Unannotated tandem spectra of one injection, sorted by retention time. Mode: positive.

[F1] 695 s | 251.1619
INTERMEDIATE, 5 to 25% at m/z 121.0295 / 205.0476 / 215.0294 / 215.0947 / 233.0379 / 233.0733 / 233.1436.
DOMINANT, over 25% at m/z 139.0379 / 149.0254 / 233.1323.

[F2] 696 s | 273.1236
MINOR, up to 5% at m/z 209.1027 / 232.0099.
INTERMEDIATE, 5 to 25% at m/z 209.1111 / 227.1288 / 227.1401 / 227.1766 / 255.1605 / 255.1834.
DOMINANT, over 25% at m/z 255.1127 / 273.1250.

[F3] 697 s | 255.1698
INTERMEDIATE, 5 to 25% at m/z 112.1124 / 173.1272 / 181.1700 / 209.1688 / 219.1359 / 237.0370 / 237.0894 / 237.1668.
DOMINANT, over 25% at m/z 227.1764 / 255.1693.

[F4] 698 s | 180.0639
MINOR, up to 5% at m/z 89.0596 / 122.0587 / 139.1463 / 152.1158.
INTERMEDIATE, 5 to 25% at m/z 120.0461 / 152.1034.
DOMINANT, over 25% at m/z 162.0563.

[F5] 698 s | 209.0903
INTERMEDIATE, 5 to 25% at m/z 121.0299 / 190.9380.
DOMINANT, over 25% at m/z 120.0805 / 139.0374 / 153.1404 / 163.0378 / 163.1180 / 166.0854 / 181.1341 / 209.0869.

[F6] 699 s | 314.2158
INTERMEDIATE, 5 to 25% at m/z 208.0295 / 211.1875 / 268.1505 / 283.1075 / 296.0027 / 297.2140.
DOMINANT, over 25% at m/z 133.0846 / 215.1387 / 296.1730 / 297.1850.

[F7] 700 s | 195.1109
MINOR, up to 5% at m/z 123.0918 / 149.0306 / 149.0607 / 153.0497 / 159.0774 / 177.0209.
INTERMEDIATE, 5 to 25% at m/z 149.1082 / 177.0538.
DOMINANT, over 25% at m/z 177.1008 / 195.1131.

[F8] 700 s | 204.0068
INTERMEDIATE, 5 to 25% at m/z 86.0973 / 132.1041 / 145.9653 / 157.9675 / 157.9973 / 186.1148 / 188.9920 / 204.0070.
DOMINANT, over 25% at m/z 158.1188 / 158.9736.

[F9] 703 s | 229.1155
MINOR, up to 5% at m/z 109.0997 / 127.0501.
INTERMEDIATE, 5 to 25% at m/z 86.0972 / 141.9499 / 165.0820 / 183.0502 / 211.0991 / 211.1139.
DOMINANT, over 25% at m/z 181.0995 / 183.1147.

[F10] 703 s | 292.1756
MINOR, up to 5% at m/z 159.9891 / 171.0998 / 204.0036 / 234.0241.
INTERMEDIATE, 5 to 25% at m/z 104.0728 / 122.0821 / 188.9841 / 256.1526.
DOMINANT, over 25% at m/z 274.1664 / 292.1757.

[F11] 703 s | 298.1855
MINOR, up to 5% at m/z 133.0846 / 249.9842 / 280.1218 / 281.0629 / 298.1877.
INTERMEDIATE, 5 to 25% at m/z 87.0447 / 281.1615.
DOMINANT, over 25% at m/z 282.0526.

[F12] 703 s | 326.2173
MINOR, up to 5% at m/z 195.1185 / 291.0955.
INTERMEDIATE, 5 to 25% at m/z 87.0434 / 89.0556 / 185.1204 / 191.9959 / 301.2066 / 308.1563.
DOMINANT, over 25% at m/z 281.1687 / 326.2154.

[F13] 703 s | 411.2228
DOMINANT, over 25% at m/z 111.0469 / 151.0971 / 229.1616 / 243.1329 / 261.1254 / 287.1552 / 305.0780 / 312.1845 / 351.1254 / 367.2014.

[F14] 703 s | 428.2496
MINOR, up to 5% at m/z 133.0903 / 323.1819.
INTERMEDIATE, 5 to 25% at m/z 111.0447 / 151.0949 / 261.1493 / 305.1541 / 349.1947 / 367.1990 / 382.1342.
DOMINANT, over 25% at m/z 411.2206.

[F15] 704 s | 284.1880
INTERMEDIATE, 5 to 25% at m/z 143.0920 / 145.0495 / 162.0781 / 190.1287 / 243.1454.
DOMINANT, over 25% at m/z 123.1173 / 202.1082 / 245.1488 / 256.8288 / 284.1871.

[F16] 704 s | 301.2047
MINOR, up to 5% at m/z 211.0876 / 239.0843.
DOMINANT, over 25% at m/z 283.1096.

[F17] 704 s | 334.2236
MINOR, up to 5% at m/z 261.1156 / 283.0989 / 298.1423.
INTERMEDIATE, 5 to 25% at m/z 202.1099.
DOMINANT, over 25% at m/z 215.1270 / 334.2252.

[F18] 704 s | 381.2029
INTERMEDIATE, 5 to 25% at m/z 279.1725 / 299.1768 / 305.0990 / 345.1829 / 363.1823 / 363.2181.
DOMINANT, over 25% at m/z 188.1288 / 222.1118 / 321.1770 / 381.2023.

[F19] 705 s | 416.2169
INTERMEDIATE, 5 to 25% at m/z 191.0986 / 235.1203 / 295.1776.
DOMINANT, over 25% at m/z 103.0404 / 147.0660 / 207.1301 / 323.1770 / 353.1829 / 399.1815 / 399.1972.

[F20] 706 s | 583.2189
MINOR, up to 5% at m/z 305.0883 / 323.1054 / 355.1835 / 547.1976.
DOMINANT, over 25% at m/z 565.2073 / 583.2155.

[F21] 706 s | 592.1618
INTERMEDIATE, 5 to 25% at m/z 286.0490 / 302.0397 / 314.0386 / 316.0520 / 330.0286 / 574.1788.
DOMINANT, over 25% at m/z 315.0458 / 483.1009 / 531.1489 / 574.1486.

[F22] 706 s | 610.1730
INTERMEDIATE, 5 to 25% at m/z 286.0396 / 314.0336 / 316.0537 / 330.0320 / 332.0496 / 531.1375 / 531.1617.
DOMINANT, over 25% at m/z 315.0463 / 483.0994 / 574.1492.

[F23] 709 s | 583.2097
MINOR, up to 5% at m/z 305.0918 / 323.0991.
DOMINANT, over 25% at m/z 565.2087 / 583.2156.

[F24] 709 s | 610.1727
INTERMEDIATE, 5 to 25% at m/z 286.0403 / 315.0465 / 316.0504 / 330.0240 / 332.0443 / 531.1361 / 531.1648.
DOMINANT, over 25% at m/z 314.0395 / 483.1027 / 574.1524.

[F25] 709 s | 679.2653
INTERMEDIATE, 5 to 25% at m/z 141.0702 / 261.1219 / 288.0846 / 315.0390 / 317.0616 / 319.0622.
DOMINANT, over 25% at m/z 169.0629 / 260.1184 / 289.0862 / 318.0551.

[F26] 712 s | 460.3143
MINOR, up to 5% at m/z 265.1664 / 283.1777.
INTERMEDIATE, 5 to 25% at m/z 89.0601 / 177.1133 / 221.1378 / 327.2058 / 371.2286.
DOMINANT, over 25% at m/z 133.0858 / 415.2573 / 460.3160.

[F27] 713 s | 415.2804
MINOR, up to 5% at m/z 131.0700 / 265.1649 / 283.1787 / 309.1908.
INTERMEDIATE, 5 to 25% at m/z 221.1398 / 327.2059 / 371.2278.
DOMINANT, over 25% at m/z 89.0599 / 133.0857 / 177.1125.

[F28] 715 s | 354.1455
INTERMEDIATE, 5 to 25% at m/z 150.0537 / 152.0705 / 225.0857 / 265.9501 / 275.1188 / 292.1455 / 293.1325.
DOMINANT, over 25% at m/z 281.1303 / 310.1580 / 354.1476.

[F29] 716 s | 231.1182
MINOR, up to 5% at m/z 83.0866 / 111.0796 / 139.0729 / 185.0788.
INTERMEDIATE, 5 to 25% at m/z 155.1169 / 157.0858 / 167.0710.
DOMINANT, over 25% at m/z 183.1132 / 213.1119 / 231.1212.

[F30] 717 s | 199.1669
MINOR, up to 5% at m/z 57.0722 / 71.0525 / 139.0733 / 153.0620.
INTERMEDIATE, 5 to 25% at m/z 167.0657 / 181.0873 / 181.0962.
DOMINANT, over 25% at m/z 69.0719 / 111.1175 / 199.1709.

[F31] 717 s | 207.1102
MINOR, up to 5% at m/z 149.0342 / 149.0584 / 149.1400 / 189.0521 / 189.1640.
INTERMEDIATE, 5 to 25% at m/z 179.1143 / 189.0185 / 189.0885 / 190.0304.
DOMINANT, over 25% at m/z 207.1127.

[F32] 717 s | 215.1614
MINOR, up to 5% at m/z 197.1183 / 197.1437.
INTERMEDIATE, 5 to 25% at m/z 57.0715 / 89.0572 / 109.0997 / 114.0927 / 127.0850 / 142.0054 / 169.1125.
DOMINANT, over 25% at m/z 127.1100.

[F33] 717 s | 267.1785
INTERMEDIATE, 5 to 25% at m/z 89.0560 / 117.0893 / 177.1096 / 193.1273 / 221.1487 / 249.1301 / 249.1568 / 249.1880.
DOMINANT, over 25% at m/z 133.0892 / 267.1807.

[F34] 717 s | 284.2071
INTERMEDIATE, 5 to 25% at m/z 117.0843 / 123.1155 / 133.0838 / 177.1138 / 202.1271 / 228.1288 / 256.1672.
DOMINANT, over 25% at m/z 202.1048 / 243.1453 / 267.1832.

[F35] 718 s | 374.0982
MINOR, up to 5% at m/z 73.0492.
INTERMEDIATE, 5 to 25% at m/z 267.9981 / 268.9951 / 269.9774 / 269.9980 / 356.0763 / 356.1432 / 356.2168 / 357.0695.
DOMINANT, over 25% at m/z 358.0707.

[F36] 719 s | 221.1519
INTERMEDIATE, 5 to 25% at m/z 121.0701 / 133.1028 / 137.0954 / 157.0853 / 165.0898 / 175.0337 / 175.1465 / 203.1407.
DOMINANT, over 25% at m/z 193.1589 / 221.1509.

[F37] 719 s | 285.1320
INTERMEDIATE, 5 to 25% at m/z 69.0366 / 103.0358 / 165.0844 / 267.0418.
DOMINANT, over 25% at m/z 111.0424 / 121.0624 / 129.0551 / 147.0640 / 165.0731 / 267.1148.

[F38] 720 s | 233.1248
MINOR, up to 5% at m/z 129.0832 / 146.9776.
INTERMEDIATE, 5 to 25% at m/z 155.1235 / 157.0913 / 183.1239 / 184.1119 / 185.1205 / 186.9976.
DOMINANT, over 25% at m/z 183.1106 / 233.1266.

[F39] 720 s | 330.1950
INTERMEDIATE, 5 to 25% at m/z 181.0963 / 253.9995 / 284.0838 / 284.1984 / 312.1654.
DOMINANT, over 25% at m/z 199.1087 / 266.0223 / 283.9963 / 284.0352 / 330.1957.

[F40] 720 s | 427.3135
MINOR, up to 5% at m/z 111.1147 / 185.1655 / 312.2325 / 409.2690.
INTERMEDIATE, 5 to 25% at m/z 181.0969 / 213.1606 / 215.1403 / 229.1551 / 381.1362.
DOMINANT, over 25% at m/z 211.1442.

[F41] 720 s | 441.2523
MINOR, up to 5% at m/z 155.1190 / 183.1408 / 231.0206 / 379.1240 / 423.1561.
INTERMEDIATE, 5 to 25% at m/z 295.0957 / 441.2496.
DOMINANT, over 25% at m/z 183.1124 / 211.1445 / 231.1148.

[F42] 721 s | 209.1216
MINOR, up to 5% at m/z 150.1168 / 163.1583 / 191.1008 / 191.1180.
INTERMEDIATE, 5 to 25% at m/z 121.0304 / 139.0375 / 153.0874 / 163.0343 / 181.1290.
DOMINANT, over 25% at m/z 209.1236.

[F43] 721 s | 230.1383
INTERMEDIATE, 5 to 25% at m/z 184.1029 / 184.1709 / 185.0594 / 188.9766 / 194.1184.
DOMINANT, over 25% at m/z 142.9936 / 160.9534 / 182.0945 / 188.9876 / 212.1012.

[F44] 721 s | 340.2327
MINOR, up to 5% at m/z 282.0358.
INTERMEDIATE, 5 to 25% at m/z 227.1344 / 277.1664 / 280.9919.
DOMINANT, over 25% at m/z 322.2419 / 340.2292.

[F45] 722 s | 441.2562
MINOR, up to 5% at m/z 177.0560 / 183.1546 / 229.1504 / 313.0970 / 423.0854.
INTERMEDIATE, 5 to 25% at m/z 295.0981 / 423.1812.
DOMINANT, over 25% at m/z 183.1127 / 211.1446 / 231.1156.

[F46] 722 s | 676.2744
INTERMEDIATE, 5 to 25% at m/z 226.0040 / 404.1729 / 466.1485 / 476.2265 / 658.2628.
DOMINANT, over 25% at m/z 404.1459 / 448.1341 / 474.1970 / 492.2034 / 614.2804.

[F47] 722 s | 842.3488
MINOR, up to 5% at m/z 360.1472.
INTERMEDIATE, 5 to 25% at m/z 226.0028 / 256.0060 / 318.0913 / 404.1439 / 422.0640 / 632.2167.
DOMINANT, over 25% at m/z 300.0779 / 448.1337 / 466.1397.

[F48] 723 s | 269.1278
MINOR, up to 5% at m/z 197.0750 / 233.1112.
INTERMEDIATE, 5 to 25% at m/z 251.1176.
DOMINANT, over 25% at m/z 211.1461 / 269.1311.

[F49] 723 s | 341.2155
INTERMEDIATE, 5 to 25% at m/z 89.0590 / 103.0739 / 133.0822 / 147.0973 / 313.1072 / 323.0901.
DOMINANT, over 25% at m/z 226.0054 / 295.0998 / 300.0761 / 341.2179.

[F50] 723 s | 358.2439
INTERMEDIATE, 5 to 25% at m/z 116.0708 / 133.0857 / 147.1011 / 177.1134 / 202.1043 / 225.1297 / 300.0792 / 340.1122.
DOMINANT, over 25% at m/z 226.0030 / 341.2175.

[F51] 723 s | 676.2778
INTERMEDIATE, 5 to 25% at m/z 418.1339 / 422.1569 / 658.2557 / 658.2962 / 676.2699.
DOMINANT, over 25% at m/z 404.1370 / 448.1262 / 474.1957 / 476.2070 / 492.2020.

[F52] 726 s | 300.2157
MINOR, up to 5% at m/z 175.0866 / 211.1443 / 226.0021 / 254.1307 / 282.0528 / 284.0504.
INTERMEDIATE, 5 to 25% at m/z 176.0916 / 212.1470 / 282.1254.
DOMINANT, over 25% at m/z 300.2190.

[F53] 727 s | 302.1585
MINOR, up to 5% at m/z 127.0400 / 236.0950 / 272.0759 / 284.0660.
INTERMEDIATE, 5 to 25% at m/z 85.0297 / 145.0493 / 163.0585 / 165.0775 / 285.1313.
DOMINANT, over 25% at m/z 284.1120.

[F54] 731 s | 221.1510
INTERMEDIATE, 5 to 25% at m/z 57.0719 / 121.0652 / 134.1063 / 137.0947 / 179.1020 / 203.0307.
DOMINANT, over 25% at m/z 153.0879 / 165.0901 / 175.1470 / 193.1595.

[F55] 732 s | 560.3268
INTERMEDIATE, 5 to 25% at m/z 89.0603 / 411.2441.
DOMINANT, over 25% at m/z 133.0873 / 173.0836 / 177.1099 / 217.1093 / 349.2132 / 543.2784 / 543.3086 / 560.3196.

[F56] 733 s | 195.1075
INTERMEDIATE, 5 to 25% at m/z 149.1039.
DOMINANT, over 25% at m/z 149.0232 / 149.0585 / 153.0639 / 167.0690 / 177.0207 / 177.0558 / 177.0762 / 177.0981 / 177.1627.

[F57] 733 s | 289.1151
INTERMEDIATE, 5 to 25% at m/z 132.1050 / 164.0693 / 179.0838 / 192.1047 / 271.0565 / 271.1154.
DOMINANT, over 25% at m/z 89.0625 / 202.1076 / 261.1258 / 271.1452.

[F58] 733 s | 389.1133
INTERMEDIATE, 5 to 25% at m/z 268.9918 / 371.0887 / 371.1868.
DOMINANT, over 25% at m/z 149.0469 / 207.0359 / 223.0662 / 230.1365 / 281.0556 / 355.0642 / 356.0740.

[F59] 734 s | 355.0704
MINOR, up to 5% at m/z 73.0478 / 187.0128 / 235.0411 / 281.0416 / 285.0088 / 309.1709 / 319.1636.
INTERMEDIATE, 5 to 25% at m/z 281.0584.
DOMINANT, over 25% at m/z 267.0005 / 355.0706.

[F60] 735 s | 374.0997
MINOR, up to 5% at m/z 73.0480 / 267.9935 / 268.9850 / 356.1201 / 357.0712 / 374.0981.
INTERMEDIATE, 5 to 25% at m/z 268.0045 / 269.0056 / 269.9998.
DOMINANT, over 25% at m/z 358.0719.

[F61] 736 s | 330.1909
DOMINANT, over 25% at m/z 147.0679 / 158.1040 / 165.0708 / 165.0791 / 165.0989 / 272.2682 / 285.1374 / 312.1447 / 312.1697 / 313.1352.

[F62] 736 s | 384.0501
DOMINANT, over 25% at m/z 159.9476 / 169.9677 / 187.9756 / 199.9813 / 217.9869 / 233.9925 / 247.0093 / 260.0118 / 263.9911 / 264.0056.

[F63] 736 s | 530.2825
INTERMEDIATE, 5 to 25% at m/z 155.0676 / 155.0748 / 173.0768 / 199.0981 / 287.1458 / 305.1545 / 363.1925 / 495.2559.
DOMINANT, over 25% at m/z 133.0838 / 513.2578.

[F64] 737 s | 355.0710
MINOR, up to 5% at m/z 73.0470 / 211.1475 / 285.0222 / 319.1612 / 339.0332.
INTERMEDIATE, 5 to 25% at m/z 281.0536 / 281.0672 / 309.1968.
DOMINANT, over 25% at m/z 266.9988 / 355.0725.

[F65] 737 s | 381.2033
INTERMEDIATE, 5 to 25% at m/z 120.0818 / 144.0779 / 162.0928 / 186.0934 / 279.1699 / 299.1914 / 321.1760 / 363.1813.
DOMINANT, over 25% at m/z 222.1147 / 345.1852.

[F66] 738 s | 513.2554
INTERMEDIATE, 5 to 25% at m/z 99.0422 / 131.0752.
DOMINANT, over 25% at m/z 89.0580 / 103.0399 / 133.0860 / 155.0693 / 211.1429 / 287.1474 / 305.1605 / 495.0618.

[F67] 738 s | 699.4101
MINOR, up to 5% at m/z 284.1855 / 298.2024 / 402.2086 / 416.2330 / 499.3032 / 599.3855.
INTERMEDIATE, 5 to 25% at m/z 202.1093 / 216.1241 / 485.2883.
DOMINANT, over 25% at m/z 699.4135.

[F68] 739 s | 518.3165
INTERMEDIATE, 5 to 25% at m/z 103.0402 / 147.0622 / 235.1228 / 416.1543 / 426.1351.
DOMINANT, over 25% at m/z 133.0842 / 211.1405 / 473.2650 / 482.1869 / 501.2806.

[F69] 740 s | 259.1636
INTERMEDIATE, 5 to 25% at m/z 114.0886 / 132.1047.
DOMINANT, over 25% at m/z 72.0824 / 118.0855 / 189.1265 / 213.1667 / 231.1689 / 241.1570 / 242.1220 / 259.1672.

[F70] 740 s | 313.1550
MINOR, up to 5% at m/z 149.0218 / 207.0377 / 249.0151 / 267.1749.
INTERMEDIATE, 5 to 25% at m/z 166.0912 / 267.1455 / 295.0988.
DOMINANT, over 25% at m/z 120.0817 / 313.1532.

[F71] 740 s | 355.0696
MINOR, up to 5% at m/z 73.0461 / 211.1407 / 268.0711 / 285.0119.
INTERMEDIATE, 5 to 25% at m/z 223.1465 / 281.0569 / 296.0910 / 314.0669.
DOMINANT, over 25% at m/z 267.0002 / 355.0722.

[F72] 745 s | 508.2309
INTERMEDIATE, 5 to 25% at m/z 280.0475 / 280.0677 / 419.1283 / 434.1243 / 460.1950 / 472.1606 / 508.2351.
DOMINANT, over 25% at m/z 416.1339 / 472.1972 / 490.2033.

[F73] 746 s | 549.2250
MINOR, up to 5% at m/z 89.0600 / 134.0900 / 221.1412 / 339.0582 / 503.3088.
INTERMEDIATE, 5 to 25% at m/z 133.0852 / 177.1112 / 491.2103.
DOMINANT, over 25% at m/z 504.3138 / 549.2216.

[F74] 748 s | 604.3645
INTERMEDIATE, 5 to 25% at m/z 89.0599 / 155.0651 / 173.0818 / 217.1023 / 305.1448 / 543.2974 / 543.3371.
DOMINANT, over 25% at m/z 133.0868 / 177.1105 / 587.3373.

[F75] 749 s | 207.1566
INTERMEDIATE, 5 to 25% at m/z 133.0643 / 147.0753 / 189.0883.
DOMINANT, over 25% at m/z 59.0511 / 73.0661 / 117.0910 / 131.1060 / 161.0621 / 189.0541 / 189.1624.

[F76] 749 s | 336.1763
MINOR, up to 5% at m/z 120.0583 / 123.1168 / 136.0633 / 143.1200 / 148.0623 / 166.0830 / 295.0938.
INTERMEDIATE, 5 to 25% at m/z 204.1245.
DOMINANT, over 25% at m/z 122.0534 / 336.1740.

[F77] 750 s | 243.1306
INTERMEDIATE, 5 to 25% at m/z 71.0869 / 155.1417 / 207.1046 / 215.1171 / 215.1414 / 225.1078.
DOMINANT, over 25% at m/z 153.9963 / 169.0623 / 197.0377 / 243.1290.

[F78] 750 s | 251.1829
INTERMEDIATE, 5 to 25% at m/z 149.0263 / 175.1322 / 233.1287.
DOMINANT, over 25% at m/z 59.0505 / 117.0899 / 139.0392 / 159.0456 / 205.0508 / 233.0404 / 251.1824.

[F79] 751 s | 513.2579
DOMINANT, over 25% at m/z 87.0430 / 89.0603 / 111.0434 / 131.0709 / 133.0909 / 301.1371 / 307.1177 / 467.1320 / 467.2448 / 495.2197.

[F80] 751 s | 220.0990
INTERMEDIATE, 5 to 25% at m/z 133.0319 / 156.1115 / 173.9960 / 174.0934 / 174.1055 / 202.0910.
DOMINANT, over 25% at m/z 104.0521 / 150.0585 / 172.0969 / 205.1579.

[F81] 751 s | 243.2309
INTERMEDIATE, 5 to 25% at m/z 57.0728 / 132.1033 / 169.0634 / 197.1278 / 201.1830 / 225.0450 / 225.1143.
DOMINANT, over 25% at m/z 153.9959 / 197.0366 / 243.2290.

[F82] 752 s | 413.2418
DOMINANT, over 25% at m/z 86.0987 / 116.0702 / 197.0517 / 270.1556 / 326.0881 / 377.1316 / 395.1223 / 395.1636 / 395.1808 / 395.2060.

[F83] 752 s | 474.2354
MINOR, up to 5% at m/z 123.1171 / 203.0568 / 220.0809 / 286.1259 / 342.2024.
INTERMEDIATE, 5 to 25% at m/z 216.1244.
DOMINANT, over 25% at m/z 260.1134 / 474.2361.

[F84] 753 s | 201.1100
MINOR, up to 5% at m/z 101.0647 / 109.0964 / 109.1076 / 125.0958 / 141.9942 / 155.9752 / 166.0966 / 173.1208.
DOMINANT, over 25% at m/z 155.1064 / 201.1136.

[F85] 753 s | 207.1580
INTERMEDIATE, 5 to 25% at m/z 59.0513 / 117.0898 / 149.0568 / 161.0597 / 189.0636 / 189.0935 / 189.1622.
DOMINANT, over 25% at m/z 73.0652 / 131.1039 / 207.1603.

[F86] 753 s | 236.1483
INTERMEDIATE, 5 to 25% at m/z 177.9841 / 190.1718.
DOMINANT, over 25% at m/z 155.1054 / 172.0975 / 173.1179 / 176.1581 / 190.1558 / 201.1149 / 218.1970 / 219.1185.

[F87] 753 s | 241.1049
MINOR, up to 5% at m/z 153.0164 / 153.1280 / 183.0512.
INTERMEDIATE, 5 to 25% at m/z 181.1254 / 195.1484 / 207.0317 / 223.0590 / 223.0834 / 223.1450.
DOMINANT, over 25% at m/z 241.1060.

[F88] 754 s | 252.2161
INTERMEDIATE, 5 to 25% at m/z 131.0994 / 140.0430 / 234.0491 / 245.1413.
DOMINANT, over 25% at m/z 206.1741 / 207.1538 / 207.1665 / 217.1333 / 234.1193 / 245.1201.

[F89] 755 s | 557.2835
DOMINANT, over 25% at m/z 89.0585 / 103.0392 / 133.0853 / 155.0716 / 175.0927 / 195.1233 / 261.1330 / 287.1449 / 313.1098 / 357.1965.

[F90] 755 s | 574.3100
INTERMEDIATE, 5 to 25% at m/z 103.0378 / 235.1161 / 245.1338 / 283.0791 / 330.0962 / 557.3126.
DOMINANT, over 25% at m/z 329.0741 / 363.1657 / 557.2843 / 574.3146.

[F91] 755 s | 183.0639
INTERMEDIATE, 5 to 25% at m/z 95.0467 / 97.9688 / 105.0353 / 127.0162.
DOMINANT, over 25% at m/z 123.0460 / 140.0466 / 141.9577 / 155.0454 / 155.0711 / 165.0913.

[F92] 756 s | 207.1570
INTERMEDIATE, 5 to 25% at m/z 114.0567 / 119.1034 / 147.1186 / 148.0688 / 189.0716 / 189.1445 / 189.1667.
DOMINANT, over 25% at m/z 73.0660 / 131.1060 / 189.0942.

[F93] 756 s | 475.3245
MINOR, up to 5% at m/z 123.1185 / 231.1060 / 260.1133 / 260.1259 / 261.1132 / 350.1050 / 473.8106.
INTERMEDIATE, 5 to 25% at m/z 245.1277.
DOMINANT, over 25% at m/z 475.3285.

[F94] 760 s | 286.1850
INTERMEDIATE, 5 to 25% at m/z 116.0692 / 123.1150 / 166.0744 / 202.1100 / 216.1255 / 226.0610 / 269.0779.
DOMINANT, over 25% at m/z 179.1223 / 268.1162 / 286.1841.

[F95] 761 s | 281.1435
INTERMEDIATE, 5 to 25% at m/z 151.0316 / 168.0644 / 203.0360 / 207.0322 / 217.0546 / 235.0582 / 263.1237 / 265.0187.
DOMINANT, over 25% at m/z 263.0521 / 281.1441.

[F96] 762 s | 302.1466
INTERMEDIATE, 5 to 25% at m/z 89.0599 / 161.0470 / 183.0584 / 229.1319 / 256.1402 / 267.0653 / 284.1038 / 286.0534.
DOMINANT, over 25% at m/z 284.1409 / 302.1439.

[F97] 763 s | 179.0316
MINOR, up to 5% at m/z 89.0595 / 91.0669 / 107.0607 / 147.0321 / 161.0585.
INTERMEDIATE, 5 to 25% at m/z 133.0261 / 151.0438 / 161.0175 / 161.0974.
DOMINANT, over 25% at m/z 179.0336.

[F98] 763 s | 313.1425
INTERMEDIATE, 5 to 25% at m/z 145.0499 / 202.1043 / 284.1883.
DOMINANT, over 25% at m/z 149.0249 / 195.0723 / 209.0255 / 216.1234 / 223.0573 / 291.1325 / 313.1395.

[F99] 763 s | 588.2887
DOMINANT, over 25% at m/z 89.0606 / 103.0392 / 133.0848 / 147.0631 / 155.0774 / 305.1605 / 319.1438 / 363.1667 / 495.2418 / 571.2567.

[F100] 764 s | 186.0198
MINOR, up to 5% at m/z 129.9960 / 143.9623.
DOMINANT, over 25% at m/z 168.0110.

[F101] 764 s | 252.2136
DOMINANT, over 25% at m/z 117.0888 / 131.1061 / 139.0411 / 140.0481 / 175.1365 / 206.1165 / 207.1594 / 224.1369 / 234.0206 / 234.1371.

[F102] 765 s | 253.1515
MINOR, up to 5% at m/z 207.0548 / 235.1242.
INTERMEDIATE, 5 to 25% at m/z 128.1054 / 177.0543 / 179.1176 / 195.0618 / 197.1167 / 207.1089 / 225.1206.
DOMINANT, over 25% at m/z 253.1505.

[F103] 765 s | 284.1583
MINOR, up to 5% at m/z 85.1040 / 165.9033.
INTERMEDIATE, 5 to 25% at m/z 85.0630 / 178.0556 / 196.0745 / 225.9565 / 239.1333.
DOMINANT, over 25% at m/z 70.0665 / 267.1357 / 284.1551.

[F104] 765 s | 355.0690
MINOR, up to 5% at m/z 73.0659 / 117.0892 / 133.0846 / 281.0617.
INTERMEDIATE, 5 to 25% at m/z 281.0483 / 319.1732 / 337.1119 / 337.1778.
DOMINANT, over 25% at m/z 266.9991 / 355.0705.

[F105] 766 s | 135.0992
INTERMEDIATE, 5 to 25% at m/z 107.0863.
DOMINANT, over 25% at m/z 61.0303 / 89.0600.

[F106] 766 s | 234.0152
INTERMEDIATE, 5 to 25% at m/z 145.9626 / 146.9682 / 188.0087 / 188.0193 / 192.0100 / 216.0944 / 217.1064 / 234.0168.
DOMINANT, over 25% at m/z 158.9728 / 188.9831.

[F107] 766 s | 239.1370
INTERMEDIATE, 5 to 25% at m/z 155.0845 / 167.0856 / 203.1098 / 221.1510.
DOMINANT, over 25% at m/z 179.0809 / 193.0424 / 193.1025 / 197.9359 / 221.0860 / 221.1281.

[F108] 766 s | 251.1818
INTERMEDIATE, 5 to 25% at m/z 121.0296 / 233.0417 / 233.1072.
DOMINANT, over 25% at m/z 117.0909 / 139.0391 / 149.0217 / 177.0541 / 233.0821 / 233.1366 / 251.1849.

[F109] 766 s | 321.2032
DOMINANT, over 25% at m/z 123.1173 / 143.0972 / 145.0493 / 202.1079 / 216.1254 / 217.1280 / 243.1469 / 250.1551 / 261.8366 / 303.1674.

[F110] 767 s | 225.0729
MINOR, up to 5% at m/z 136.1159 / 136.9270 / 175.0296.
INTERMEDIATE, 5 to 25% at m/z 151.0344 / 175.0421 / 179.1233 / 197.1248 / 207.1416.
DOMINANT, over 25% at m/z 207.0635 / 209.0319.

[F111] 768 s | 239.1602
MINOR, up to 5% at m/z 183.1006 / 193.1035 / 193.1222 / 221.1156 / 223.0748.
INTERMEDIATE, 5 to 25% at m/z 179.0765 / 193.0462 / 221.0821 / 221.1274.
DOMINANT, over 25% at m/z 239.1565.

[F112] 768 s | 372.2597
MINOR, up to 5% at m/z 133.0834 / 282.0528 / 286.0138.
INTERMEDIATE, 5 to 25% at m/z 73.0489 / 267.0027 / 269.9742 / 355.0653 / 355.2362.
DOMINANT, over 25% at m/z 267.9987 / 356.0736.

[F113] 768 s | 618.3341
INTERMEDIATE, 5 to 25% at m/z 177.1098 / 305.1540 / 349.1821.
DOMINANT, over 25% at m/z 103.0373 / 133.0844 / 147.0660 / 155.0750 / 243.1238 / 601.2944 / 601.3179.

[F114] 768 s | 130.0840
MINOR, up to 5% at m/z 88.9520 / 112.1311.
DOMINANT, over 25% at m/z 61.0294 / 89.0592.

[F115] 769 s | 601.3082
DOMINANT, over 25% at m/z 89.0616 / 103.0356 / 111.0458 / 133.0833 / 155.0645 / 165.1137 / 177.1109 / 287.1645 / 305.1530 / 305.1727.

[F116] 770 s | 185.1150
INTERMEDIATE, 5 to 25% at m/z 97.0711 / 107.0863 / 114.9552 / 140.1432 / 140.9963 / 149.0982.
DOMINANT, over 25% at m/z 121.1020 / 139.1120 / 143.9584 / 167.1065.

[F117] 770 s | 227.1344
INTERMEDIATE, 5 to 25% at m/z 135.1124 / 143.0815 / 149.1321 / 153.1283 / 177.1278 / 191.1029 / 209.1008 / 209.1208 / 209.1531.
DOMINANT, over 25% at m/z 227.1340.

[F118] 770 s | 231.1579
DOMINANT, over 25% at m/z 131.0703 / 144.0777 / 152.1041 / 153.0661 / 171.1036 / 173.0097 / 213.0323 / 213.0974 / 213.1198 / 213.1399.

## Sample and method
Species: Aspergillus sydowii
Instrument: TripleTOF 5600
Strain: EXF-12860
Time: 4 days
Material: culture supernatant
Treatment: 5.13 M NaCl
Method: TripleTOF 5600+ positive, Phenyl-Hexyl nanoLC
Dataset: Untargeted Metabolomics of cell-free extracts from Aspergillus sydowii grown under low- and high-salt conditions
